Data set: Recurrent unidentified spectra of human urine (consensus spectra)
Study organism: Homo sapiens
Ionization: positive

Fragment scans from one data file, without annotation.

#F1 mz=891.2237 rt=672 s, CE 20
{"masses": [275.007,330.997,341.055,383.065,391.018,409.044,411.060,439.054,481.065,499.076], "heights": [29.0,37.5,22.6,41.1,27.0,44.6,27.0,100.0,29.8,40.2]}

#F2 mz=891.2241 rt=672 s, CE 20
{"masses": [275.007,330.997,341.055,383.065,391.019,409.044,411.060,439.055,481.065,499.077], "heights": [15.9,36.1,30.7,45.8,27.0,39.8,20.6,100.0,31.3,30.6]}

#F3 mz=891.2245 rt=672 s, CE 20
{"masses": [275.008,330.998,341.055,383.066,391.019,409.045,411.061,439.056,481.065,499.076], "heights": [18.0,34.7,32.1,40.6,25.8,38.6,20.7,100.0,30.3,35.1]}

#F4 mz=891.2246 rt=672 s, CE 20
{"masses": [275.008,330.998,341.055,383.065,391.019,409.046,411.062,439.056,481.067,499.077], "heights": [28.4,34.3,26.6,42.0,36.8,49.6,31.2,100.0,31.3,40.8]}

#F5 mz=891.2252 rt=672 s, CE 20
{"masses": [275.009,330.998,341.056,383.065,391.018,409.046,411.062,439.056,481.066,499.077], "heights": [20.1,30.2,21.5,36.5,28.2,39.2,24.0,100.0,32.9,31.5]}

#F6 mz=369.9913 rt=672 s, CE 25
{"masses": [131.997,150.008,194.082,251.023,264.055,275.011,290.034,293.022,308.045,326.056], "heights": [4.2,17.8,9.5,6.3,7.9,5.4,73.6,4.2,100.0,6.4]}

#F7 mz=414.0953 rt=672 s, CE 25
{"masses": [104.008,148.113,233.025,243.005,264.067,292.062,310.073,352.096,372.073,414.095], "heights": [6.6,7.2,19.0,11.2,8.6,100.0,65.2,7.8,8.5,20.2]}

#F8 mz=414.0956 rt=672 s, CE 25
{"masses": [224.995,233.025,238.107,238.144,243.005,249.044,264.067,292.062,293.064,310.073], "heights": [5.4,15.8,4.6,4.5,7.2,5.0,6.5,100.0,4.2,30.3]}

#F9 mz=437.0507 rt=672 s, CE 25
{"masses": [238.001,256.012,276.017,280.012,292.012,308.007,310.023,316.012,396.024,414.034], "heights": [60.0,23.5,16.0,100.0,23.2,25.7,12.8,18.0,24.3,21.9]}

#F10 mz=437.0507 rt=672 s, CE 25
{"masses": [191.001,238.002,256.012,276.017,280.012,292.013,298.023,308.007,310.024,316.012], "heights": [16.1,27.3,10.9,23.2,100.0,25.0,11.2,19.5,13.3,14.8]}

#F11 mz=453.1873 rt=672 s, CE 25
{"masses": [203.081,204.933,259.145,277.069,277.106,277.155,298.940,316.950,331.050,332.009], "heights": [5.7,5.0,41.9,6.6,5.8,100.0,7.6,9.7,6.0,5.9]}

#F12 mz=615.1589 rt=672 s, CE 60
{"masses": [116.964,160.990,179.000,205.016,219.032,249.042,263.057,293.068,337.095,381.121], "heights": [27.3,24.6,59.4,100.0,21.1,82.2,17.2,60.6,36.6,14.6]}

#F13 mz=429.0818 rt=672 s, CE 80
{"masses": [56.965,84.960,98.976,116.986,116.997,126.970,128.986,144.981,162.991,206.154], "heights": [100.0,61.4,27.5,17.5,12.9,27.3,16.4,66.7,46.7,18.3]}

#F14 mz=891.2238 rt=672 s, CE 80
{"masses": [56.965,84.960,98.975,102.970,116.986,126.970,128.986,134.996,144.981,162.992], "heights": [57.5,30.4,34.6,13.1,31.7,35.3,23.2,15.4,100.0,66.7]}

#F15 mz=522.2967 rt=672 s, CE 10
{"masses": [133.061,185.165,213.160,257.066,444.053,456.272,462.063,480.074,513.784,522.297], "heights": [15.1,2.8,8.6,2.6,3.1,4.2,7.3,4.3,3.4,100.0]}

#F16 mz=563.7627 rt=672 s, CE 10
{"masses": [70.065,130.071,268.130,325.151,450.218,515.237,515.739,535.253,535.755,563.762], "heights": [34.2,6.7,14.9,6.5,7.3,10.9,9.4,13.8,10.3,100.0]}

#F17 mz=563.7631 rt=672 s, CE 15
{"masses": [70.065,268.129,325.152,438.199,458.714,478.729,515.237,535.252,535.754,563.759], "heights": [100.0,44.8,17.0,11.8,12.3,20.7,15.3,23.6,13.9,27.7]}

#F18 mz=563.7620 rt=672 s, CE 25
{"masses": [70.065,178.228,211.108,268.129,302.719,325.151,402.189,430.202,450.719,535.252], "heights": [100.0,8.5,4.5,20.6,4.4,6.0,4.6,6.6,4.3,4.7]}

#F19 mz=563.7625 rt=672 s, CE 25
{"masses": [70.065,211.108,268.129,325.151,381.675,392.213,401.691,430.201,431.108,438.197], "heights": [100.0,5.6,22.5,8.3,4.8,5.1,10.8,6.2,13.3,4.7]}

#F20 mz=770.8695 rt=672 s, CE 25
{"masses": [70.065,211.108,219.098,268.130,316.151,325.151,367.198,424.220,486.222,583.275], "heights": [49.0,6.5,19.5,16.9,100.0,7.0,9.3,23.3,9.2,6.7]}

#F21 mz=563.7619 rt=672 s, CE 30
{"masses": [70.065,86.060,164.070,211.108,268.129,279.053,297.064,325.151,401.690,438.199], "heights": [100.0,4.3,3.9,8.7,21.2,3.7,5.4,6.2,7.0,5.2]}

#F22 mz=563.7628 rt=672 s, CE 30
{"masses": [70.065,178.227,211.108,227.276,250.890,268.130,307.058,373.179,430.203,476.206], "heights": [100.0,14.1,9.4,4.9,4.9,14.7,9.9,5.3,8.1,4.8]}

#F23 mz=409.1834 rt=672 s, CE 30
{"masses": [86.096,201.123,233.960,252.979,409.183], "heights": [0.7,1.8,0.7,0.6,100.0]}

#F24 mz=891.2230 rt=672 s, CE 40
{"masses": [144.981,158.997,170.996,186.992,205.002,214.986,222.990,232.997,242.981,251.008], "heights": [21.0,34.6,23.3,100.0,23.4,74.4,22.4,85.3,16.2,24.3]}

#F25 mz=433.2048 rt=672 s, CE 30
{"masses": [197.117,257.047,257.079,433.204], "heights": [1.2,0.7,0.8,100.0]}

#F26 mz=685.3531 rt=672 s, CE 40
{"masses": [184.077,253.134,305.287,307.181,325.192,347.171,363.941,483.523,514.942,523.145], "heights": [2.1,1.9,1.9,2.0,100.0,1.8,1.8,1.9,1.8,1.8]}

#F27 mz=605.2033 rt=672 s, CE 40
{"masses": [103.039,187.008,211.008,213.024,257.050,271.029,327.139,429.171], "heights": [1.4,2.9,1.6,3.9,1.4,1.1,1.3,100.0]}

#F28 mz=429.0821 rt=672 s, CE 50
{"masses": [84.960,144.981,151.035,162.992,187.003,189.007,195.061,205.013,239.087,361.183], "heights": [49.7,100.0,82.7,92.3,74.5,47.1,50.9,49.0,59.7,63.2]}

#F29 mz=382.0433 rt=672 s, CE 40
{"masses": [116.972,146.959,148.975,155.000,176.969,182.995,184.003,197.011,204.964,206.081], "heights": [11.9,12.8,13.0,28.0,28.6,100.0,14.8,13.3,15.3,12.4]}

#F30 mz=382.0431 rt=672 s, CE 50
{"masses": [102.969,116.972,130.964,144.981,146.958,155.000,162.953,182.995,184.003,206.081], "heights": [14.1,18.6,16.3,13.8,17.6,42.0,13.4,100.0,19.2,13.8]}

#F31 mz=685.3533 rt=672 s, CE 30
{"masses": [107.957,131.168,178.227,188.790,194.120,295.975,325.192,326.306,424.774,601.482], "heights": [5.1,4.9,14.3,5.0,4.9,5.1,100.0,5.0,5.1,4.9]}

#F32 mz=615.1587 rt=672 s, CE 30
{"masses": [156.953,174.967,219.138,234.789,249.042,267.053,337.095,381.121,395.134,439.126], "heights": [2.7,2.4,2.3,2.3,3.1,3.1,5.2,12.2,2.5,100.0]}

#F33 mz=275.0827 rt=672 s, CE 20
{"masses": [169.086,177.967,186.967,187.003,197.116,205.013,205.962,211.084,212.092,275.083], "heights": [2.4,4.3,2.1,6.1,3.1,4.5,3.3,70.1,2.2,100.0]}

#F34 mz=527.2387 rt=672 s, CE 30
{"masses": [239.105,257.116,275.126,307.131,324.158,325.142,342.169,355.189,422.231,527.239], "heights": [15.1,100.0,30.4,17.3,82.8,33.1,14.5,18.5,12.3,11.6]}

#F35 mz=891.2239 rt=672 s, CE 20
{"masses": [275.008,330.998,341.055,383.065,391.019,409.045,411.060,439.055,481.066,499.077], "heights": [22.1,35.9,23.6,42.9,25.9,41.3,27.0,100.0,31.4,41.2]}

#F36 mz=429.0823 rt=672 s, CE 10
{"masses": [195.008,253.141,275.019,293.029,369.049,383.076,387.061,388.024,401.087,429.086], "heights": [3.6,3.9,27.4,8.3,83.3,100.0,10.5,9.3,9.3,11.4]}

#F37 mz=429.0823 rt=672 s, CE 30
{"masses": [187.002,195.008,205.013,214.997,232.996,233.008,252.160,253.142,253.163,260.992], "heights": [100.0,47.3,48.5,43.1,42.0,90.9,42.3,38.2,55.2,54.1]}

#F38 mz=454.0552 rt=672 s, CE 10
{"masses": [114.067,277.155,278.022,278.159,290.992,296.034,394.023,412.033,436.164,454.055], "heights": [8.5,9.5,6.1,8.9,33.4,7.5,55.6,9.8,3.6,100.0]}

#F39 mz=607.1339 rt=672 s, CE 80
{"masses": [56.965,84.960,98.976,110.976,116.986,126.970,128.986,134.997,144.981,162.992], "heights": [52.4,33.4,35.6,12.4,32.2,31.3,23.3,11.8,100.0,74.8]}

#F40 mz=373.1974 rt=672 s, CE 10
{"masses": [197.117,197.165,264.985,282.995,373.197], "heights": [0.9,10.2,0.8,0.6,100.0]}

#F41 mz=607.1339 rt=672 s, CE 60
{"masses": [56.965,98.976,116.986,126.970,128.986,144.981,158.997,162.992,186.992,225.044], "heights": [20.8,34.1,31.6,30.2,21.0,100.0,45.0,89.1,33.2,17.7]}

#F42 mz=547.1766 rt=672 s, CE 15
{"masses": [415.134,547.176], "heights": [23.0,100.0]}

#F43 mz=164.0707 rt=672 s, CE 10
{"masses": [119.973,137.984,140.984,141.025,164.071], "heights": [1.2,0.7,1.0,1.3,100.0]}

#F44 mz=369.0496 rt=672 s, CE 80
{"masses": [56.965,84.960,98.976,102.970,116.986,128.986,130.065,144.981,146.997,162.992], "heights": [100.0,52.9,15.1,14.2,14.5,9.5,34.8,17.1,6.7,18.4]}

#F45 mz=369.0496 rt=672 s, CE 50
{"masses": [56.965,84.960,98.976,102.970,116.986,130.065,144.981,162.992,170.997,189.007], "heights": [89.1,100.0,36.8,26.3,37.9,77.5,68.4,79.8,33.6,44.5]}

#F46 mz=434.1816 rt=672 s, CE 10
{"masses": [434.181,434.212], "heights": [100.0,4.6]}

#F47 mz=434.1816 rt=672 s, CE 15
{"masses": [258.112,258.149,434.181], "heights": [0.7,1.8,100.0]}

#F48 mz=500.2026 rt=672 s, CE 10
{"masses": [500.203], "heights": [100.0]}

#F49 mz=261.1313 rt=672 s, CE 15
{"masses": [261.131], "heights": [100.0]}

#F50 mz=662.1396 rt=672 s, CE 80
{"masses": [56.965,84.960,98.976,116.986,126.970,128.986,144.981,162.992,210.044,238.039], "heights": [51.5,49.6,22.4,19.3,31.1,21.0,100.0,72.8,21.8,49.3]}

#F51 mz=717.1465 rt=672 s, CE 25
{"masses": [280.049,290.034,308.045,318.029,336.040,350.055,378.050,396.061,414.072,541.114], "heights": [7.6,31.9,42.1,37.8,100.0,7.9,42.7,21.8,10.2,16.3]}

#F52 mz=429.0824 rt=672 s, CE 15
{"masses": [195.007,233.008,253.141,260.992,275.019,279.002,293.029,369.050,383.076,387.060], "heights": [13.3,21.8,16.1,18.2,63.8,15.9,12.4,100.0,54.5,17.5]}

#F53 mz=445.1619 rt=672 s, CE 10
{"masses": [445.162], "heights": [100.0]}

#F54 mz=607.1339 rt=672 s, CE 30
{"masses": [186.991,214.986,232.997,242.981,251.007,275.007,303.002,330.997,341.054,411.060], "heights": [58.5,81.3,100.0,22.1,21.9,47.3,34.4,30.8,48.0,24.6]}

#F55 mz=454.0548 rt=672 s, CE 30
{"masses": [114.066,174.980,202.975,235.017,236.001,253.027,254.011,278.011,290.011,306.007], "heights": [15.6,25.7,28.2,24.8,31.4,44.8,20.4,100.0,29.7,26.1]}

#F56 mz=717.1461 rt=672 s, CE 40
{"masses": [144.981,238.039,248.023,262.039,266.034,280.050,290.034,308.045,318.029,336.039], "heights": [13.5,21.8,10.2,19.8,13.2,26.2,73.1,100.0,11.8,27.1]}

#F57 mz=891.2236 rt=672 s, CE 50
{"masses": [98.976,116.986,126.970,144.981,158.997,162.992,186.992,205.002,214.986,232.997], "heights": [26.7,24.4,28.3,85.7,68.7,55.6,100.0,30.4,34.0,43.8]}

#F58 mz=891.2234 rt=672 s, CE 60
{"masses": [56.965,98.976,116.986,126.970,128.986,144.981,158.997,162.991,186.992,225.044], "heights": [19.0,34.3,30.1,29.9,17.6,100.0,43.9,72.4,33.3,14.8]}

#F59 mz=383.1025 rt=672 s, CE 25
{"masses": [185.049,189.103,203.060,207.066,207.100,207.113,211.028,229.039,247.049,383.102], "heights": [9.4,2.0,5.3,20.6,10.4,3.0,21.2,100.0,20.1,33.6]}

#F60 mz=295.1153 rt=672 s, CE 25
{"masses": [150.078,295.115], "heights": [100.0,1.8]}

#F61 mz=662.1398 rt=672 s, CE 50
{"masses": [126.970,144.981,162.992,238.039,256.049,262.039,266.034,280.049,290.034,308.044], "heights": [32.4,100.0,78.2,83.4,29.2,30.4,33.2,41.2,65.9,83.8]}

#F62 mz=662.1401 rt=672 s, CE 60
{"masses": [98.976,116.986,126.970,128.986,144.981,162.992,220.028,238.039,256.049,266.034], "heights": [15.9,15.9,32.2,14.8,100.0,72.9,14.1,70.5,26.1,14.4]}

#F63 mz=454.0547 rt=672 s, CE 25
{"masses": [114.066,174.980,202.975,253.027,278.010,290.011,290.991,296.035,306.006,394.022], "heights": [20.9,29.6,32.3,37.5,100.0,36.0,35.0,34.1,42.8,24.4]}

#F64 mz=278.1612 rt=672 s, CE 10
{"masses": [149.023,176.082,278.161], "heights": [0.9,4.8,100.0]}

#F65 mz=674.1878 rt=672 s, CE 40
{"masses": [184.065,247.112,263.107,265.123,273.091,291.102,309.113,327.123,335.092,353.103], "heights": [12.3,19.9,30.3,21.9,20.2,62.7,100.0,13.6,18.9,19.6]}

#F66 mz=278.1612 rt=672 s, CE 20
{"masses": [149.023,176.082,177.085,278.161], "heights": [2.1,100.0,5.6,89.0]}

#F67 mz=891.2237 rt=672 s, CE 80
{"masses": [56.965,84.960,98.976,110.975,116.986,126.970,128.986,134.996,144.981,162.992], "heights": [61.8,38.3,39.1,14.6,32.7,38.8,23.4,11.6,100.0,80.8]}

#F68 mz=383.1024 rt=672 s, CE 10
{"masses": [207.066,207.101,211.030,229.039,383.102], "heights": [1.1,1.4,0.7,2.2,100.0]}

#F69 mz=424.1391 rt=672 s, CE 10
{"masses": [248.034,249.109,249.146,292.060,336.086,351.110,381.121,424.139], "heights": [0.7,1.1,2.1,0.7,1.4,1.4,3.8,100.0]}

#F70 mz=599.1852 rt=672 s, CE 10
{"masses": [423.154,599.189], "heights": [60.9,100.0]}

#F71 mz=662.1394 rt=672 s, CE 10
{"masses": [378.050,391.018,396.060,414.071,438.070,492.082,494.060,554.081,572.091,662.139], "heights": [5.1,4.0,5.4,3.6,8.6,4.4,3.4,70.4,8.3,100.0]}

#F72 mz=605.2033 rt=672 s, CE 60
{"masses": [107.008,142.982,151.034,187.008,195.061,239.087,243.120,361.183,389.178,429.171], "heights": [5.5,6.5,12.4,9.0,10.7,15.2,5.3,12.5,9.1,100.0]}

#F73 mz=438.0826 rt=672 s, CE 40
{"masses": [144.981,162.992,187.003,205.014,238.039,257.010,280.049,281.009,290.034,308.044], "heights": [95.2,69.5,100.0,51.1,69.7,39.4,42.0,43.5,62.4,85.4]}

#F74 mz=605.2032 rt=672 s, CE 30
{"masses": [103.039,213.024,257.050,271.030,409.165,429.171,447.134,605.203], "heights": [1.2,1.8,1.1,1.2,1.7,100.0,2.3,3.1]}

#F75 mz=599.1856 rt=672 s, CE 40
{"masses": [189.044,207.054,233.070,251.080,277.096,291.111,321.122,335.138,365.148,423.154], "heights": [4.3,4.7,17.1,3.2,13.2,4.3,29.7,4.0,11.9,100.0]}

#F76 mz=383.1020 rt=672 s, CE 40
{"masses": [161.060,167.038,185.049,189.055,203.059,207.066,207.101,211.028,229.039,247.049], "heights": [10.1,11.2,100.0,7.9,63.7,16.7,6.0,36.2,98.4,18.4]}

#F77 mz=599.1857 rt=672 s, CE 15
{"masses": [423.154,599.190], "heights": [100.0,38.8]}

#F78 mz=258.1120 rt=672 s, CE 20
{"masses": [167.073,182.096,253.039,258.111], "heights": [2.9,100.0,1.0,2.7]}

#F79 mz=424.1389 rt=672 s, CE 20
{"masses": [248.034,249.110,249.146,292.060,336.086,337.091,351.110,381.120,382.123,424.138], "heights": [17.9,10.1,23.2,24.3,73.5,9.3,28.5,78.3,8.4,100.0]}

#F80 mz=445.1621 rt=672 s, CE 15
{"masses": [445.162], "heights": [100.0]}

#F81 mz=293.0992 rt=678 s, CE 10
{"masses": [149.023,232.863,249.042,269.871,269.969,269.990,275.091,275.127,284.688,293.099], "heights": [1.0,0.9,1.0,0.9,1.0,1.7,1.3,1.9,0.9,100.0]}

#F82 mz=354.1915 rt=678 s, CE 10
{"masses": [68.935,92.115,178.058,179.070,244.745,246.016,313.907,331.917,336.074,354.192], "heights": [2.3,2.3,2.9,7.1,2.4,5.4,3.7,8.7,2.5,100.0]}

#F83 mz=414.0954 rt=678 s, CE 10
{"masses": [69.964,178.226,199.883,221.082,238.108,293.312,310.074,348.986,372.074,414.095], "heights": [6.1,24.7,5.4,7.1,7.6,5.6,18.2,5.8,22.1,100.0]}

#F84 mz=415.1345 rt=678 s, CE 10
{"masses": [133.086,239.090,239.126,277.866,302.244,311.071,353.096,373.075,415.134], "heights": [1.5,2.7,1.8,1.5,1.4,5.2,1.4,3.2,100.0]}

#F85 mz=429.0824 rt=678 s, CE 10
{"masses": [275.019,293.029,369.050,383.077,387.061,388.024,401.088,411.224,412.227,429.081], "heights": [24.5,5.9,81.9,100.0,11.6,10.5,8.8,16.3,18.2,7.3]}

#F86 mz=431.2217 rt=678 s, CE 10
{"masses": [105.872,237.148,255.086,255.159,346.916,378.679,390.019,390.052,408.059,431.223], "heights": [1.3,1.5,1.6,1.5,1.4,1.5,1.4,2.4,1.6,100.0]}

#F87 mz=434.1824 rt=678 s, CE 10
{"masses": [60.999,92.866,167.049,219.852,258.076,258.113,279.134,312.753,434.181], "heights": [5.4,3.9,5.6,4.8,7.6,7.6,5.2,4.8,100.0]}

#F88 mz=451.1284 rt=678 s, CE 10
{"masses": [155.870,161.090,178.225,189.021,244.036,285.244,349.822,377.242,391.030,451.128], "heights": [1.2,1.3,3.6,1.5,1.3,1.3,1.4,1.2,1.7,100.0]}

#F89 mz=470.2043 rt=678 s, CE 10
{"masses": [64.999,124.919,294.114,300.813,302.150,314.945,321.115,401.984,410.023,470.205], "heights": [2.7,2.9,6.4,3.2,100.0,2.9,3.4,3.1,3.7,85.6]}

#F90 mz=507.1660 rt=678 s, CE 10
{"masses": [72.969,140.975,169.922,222.074,287.873,335.093,489.155,494.531,499.492,507.166], "heights": [1.9,2.0,2.0,2.2,1.9,3.4,2.4,1.9,2.1,100.0]}

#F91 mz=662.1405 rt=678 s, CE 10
{"masses": [378.050,396.061,414.073,438.073,492.082,494.062,499.076,554.083,572.094,662.140], "heights": [4.3,7.1,3.7,6.6,6.6,4.0,4.1,67.7,9.1,100.0]}

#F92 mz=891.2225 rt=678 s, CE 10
{"masses": [110.868,181.194,279.182,307.078,439.054,481.065,499.078,607.133,755.112,859.331], "heights": [5.6,4.9,5.1,13.9,7.9,5.9,26.8,100.0,5.6,4.8]}

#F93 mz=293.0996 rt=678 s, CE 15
{"masses": [149.023,205.016,228.913,229.038,249.042,250.901,269.969,269.991,275.127,293.099], "heights": [2.1,2.4,2.3,2.1,5.5,2.4,2.5,3.2,2.2,100.0]}

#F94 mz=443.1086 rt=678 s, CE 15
{"masses": [195.008,213.018,214.997,233.008,257.009,267.157,275.018,293.029,293.990,383.076], "heights": [27.1,20.6,15.3,41.3,9.1,11.2,100.0,27.0,19.8,90.0]}

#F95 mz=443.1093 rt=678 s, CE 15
{"masses": [178.227,195.008,213.018,214.998,233.008,267.121,275.019,293.030,383.077,401.087], "heights": [12.5,22.5,10.5,19.5,26.6,13.2,95.1,26.1,100.0,9.9]}

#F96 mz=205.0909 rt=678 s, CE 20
{"masses": [119.973,137.984,139.052,144.992,161.065,163.003,163.963,181.973,183.078,205.091], "heights": [5.1,2.3,1.4,1.7,8.9,2.2,1.9,3.6,28.1,100.0]}

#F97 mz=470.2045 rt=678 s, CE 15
{"masses": [62.929,135.988,169.061,275.853,294.113,302.151,303.159,340.879,410.020,470.205], "heights": [1.9,1.8,3.7,1.8,6.5,100.0,6.5,1.9,2.3,19.6]}

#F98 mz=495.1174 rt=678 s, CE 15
{"masses": [211.027,229.038,271.048,325.059,327.039,365.995,387.060,393.990,412.000,495.113], "heights": [12.3,33.3,24.2,6.9,42.4,6.1,100.0,11.0,9.4,24.1]}

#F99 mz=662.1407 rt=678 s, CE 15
{"masses": [336.040,378.050,391.019,396.060,414.072,438.073,492.083,494.061,554.083,662.140], "heights": [16.1,34.1,17.6,29.1,26.4,41.6,18.3,25.8,100.0,32.9]}

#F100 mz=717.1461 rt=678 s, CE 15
{"masses": [336.039,378.050,396.060,414.072,425.103,481.093,541.114,554.083,559.125,717.146], "heights": [14.6,36.4,16.1,5.2,4.9,6.4,100.0,38.4,36.9,23.3]}

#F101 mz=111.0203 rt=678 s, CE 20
{"masses": [56.965,61.040,68.008,77.013,78.999,86.018,88.005,95.012,97.010,100.012], "heights": [4.8,3.0,10.9,18.7,3.9,3.4,100.0,4.5,31.9,5.1]}

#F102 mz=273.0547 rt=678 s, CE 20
{"masses": [196.028,206.048,224.059,232.028,242.070,249.910,250.038,251.042,268.049,269.053], "heights": [3.5,4.9,19.6,5.3,4.2,3.3,70.2,3.5,100.0,5.1]}

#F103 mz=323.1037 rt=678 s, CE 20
{"masses": [67.021,104.095,120.081,144.982,162.992,166.086,233.070,251.081,277.096,295.106], "heights": [1.5,1.5,4.1,2.1,2.3,4.7,5.5,2.4,100.0,2.2]}

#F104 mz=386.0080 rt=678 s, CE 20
{"masses": [131.159,178.228,209.079,209.115,210.082,210.119,232.928,274.159,362.826,363.079], "heights": [16.6,39.3,17.7,100.0,17.9,75.8,26.8,19.1,24.8,39.6]}

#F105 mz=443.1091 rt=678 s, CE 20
{"masses": [187.003,195.008,205.014,213.019,214.998,233.008,247.024,275.019,293.030,383.078], "heights": [36.1,41.0,17.5,18.5,65.3,75.3,17.5,100.0,15.6,31.5]}

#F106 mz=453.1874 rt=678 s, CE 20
{"masses": [259.100,259.145,260.103,276.125,277.070,277.106,277.129,277.155,316.950,358.152], "heights": [3.7,13.6,3.6,4.2,4.0,5.5,2.9,100.0,3.2,2.2]}

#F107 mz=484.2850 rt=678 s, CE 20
{"masses": [114.066,121.877,128.828,153.901,304.811,309.181,320.384,394.927,450.945], "heights": [100.0,3.3,3.4,1.8,2.7,6.8,1.8,3.2,2.8]}

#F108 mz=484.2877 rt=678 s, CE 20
{"masses": [78.995,111.115,114.067,154.997,220.029,309.182,332.655,350.398,406.107,465.314], "heights": [2.0,2.0,100.0,1.7,1.7,5.5,2.0,1.9,2.0,1.7]}

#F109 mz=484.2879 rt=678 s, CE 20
{"masses": [74.053,106.027,114.066,146.129,176.018,208.811,219.229,226.281,291.123,334.680], "heights": [3.5,3.4,100.0,3.6,3.5,4.3,3.8,3.6,4.1,3.6]}

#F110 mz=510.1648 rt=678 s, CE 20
{"masses": [125.837,217.219,317.070,350.933,378.928,396.938,451.128,486.330,486.984,504.490], "heights": [2.3,2.1,2.3,2.7,3.2,3.0,100.0,2.2,3.4,2.2]}

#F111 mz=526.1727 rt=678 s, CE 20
{"masses": [114.066,178.227,182.118,196.133,214.143,303.054,350.138,350.160,458.861,526.174], "heights": [4.6,6.0,11.0,41.7,3.7,2.2,2.8,28.1,2.1,100.0]}

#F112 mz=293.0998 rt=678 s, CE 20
{"masses": [115.087,149.023,172.986,176.981,188.981,204.976,229.038,251.899,275.127,293.100], "heights": [0.6,1.2,0.6,1.7,0.5,2.4,0.9,0.7,0.8,100.0]}

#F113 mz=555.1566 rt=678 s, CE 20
{"masses": [209.129,219.102,220.105,221.129,330.148,354.182,359.191,448.689,475.201,499.974], "heights": [24.2,6.2,7.0,3.2,17.2,100.0,3.0,3.0,6.0,3.1]}

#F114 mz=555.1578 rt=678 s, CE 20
{"masses": [127.007,205.954,209.128,219.102,220.105,330.149,354.181,434.073,466.755,475.200], "heights": [3.5,3.4,26.2,7.3,6.7,18.5,100.0,3.6,4.0,5.6]}

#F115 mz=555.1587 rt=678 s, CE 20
{"masses": [178.211,189.973,209.128,219.102,220.105,330.149,330.884,354.182,475.202,534.308], "heights": [6.9,6.4,25.1,22.7,16.5,11.7,6.3,100.0,9.2,6.9]}

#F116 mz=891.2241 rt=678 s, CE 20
{"masses": [275.008,330.998,341.055,383.065,391.019,409.045,411.061,439.055,481.065,499.077], "heights": [23.3,39.8,26.7,41.3,34.9,52.5,19.8,100.0,30.9,31.7]}

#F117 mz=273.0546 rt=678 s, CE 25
{"masses": [84.959,178.017,196.028,206.048,214.038,222.043,224.059,242.070,250.038,268.049], "heights": [7.8,5.6,24.0,17.3,8.4,8.6,59.9,12.5,68.7,100.0]}

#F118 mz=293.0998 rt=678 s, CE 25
{"masses": [98.096,176.981,178.225,179.000,204.976,205.016,205.131,249.042,275.128,293.100], "heights": [5.9,3.7,3.5,4.6,3.5,10.5,7.2,16.3,3.7,100.0]}
